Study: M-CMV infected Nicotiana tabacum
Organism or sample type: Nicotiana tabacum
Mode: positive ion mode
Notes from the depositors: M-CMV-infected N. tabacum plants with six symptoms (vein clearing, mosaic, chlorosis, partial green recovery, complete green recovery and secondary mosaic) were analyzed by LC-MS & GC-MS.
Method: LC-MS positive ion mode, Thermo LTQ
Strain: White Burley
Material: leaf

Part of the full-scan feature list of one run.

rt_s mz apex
288 427.2 3.1e4
288 851.2 2.7e4
288 545.5 1.8e4
288 523.1 1.7e4
288 874.6 1.1e4
289 453.3 1.3e4
289 674.2 2.5e4
289 361.4 2.1e4
289 382.2 1.8e4
289 406.6 1.7e4
289 527.5 1.7e4
289 355.5 1.6e4
289 594.6 1.3e4
289 722.5 1.3e4
289 689.7 1.1e4
289 595.6 1.1e4
290 213.1 6.0e4
290 311.1 5.6e4
290 293.2 3.5e4
290 220.1 2.9e4
290 701.4 2.3e4
290 678.4 2.2e4
290 356.1 2.2e4
290 385.3 2.0e4
290 677.5 1.9e4
290 454.3 1.8e4
290 628.7 1.6e4
290 314.5 1.5e4
290 713.2 1.2e4
290 322.2 1.2e4
290 688.7 1.1e4
290 373.4 2.3e4
290 504.5 1.8e4
290 383.1 1.5e4
290 505.5 1.6e4
290 497.6 1.3e4
291 272.2 1.9e4
291 473.5 1.3e4
291 543.5 1.2e4
291 528.5 1.1e4
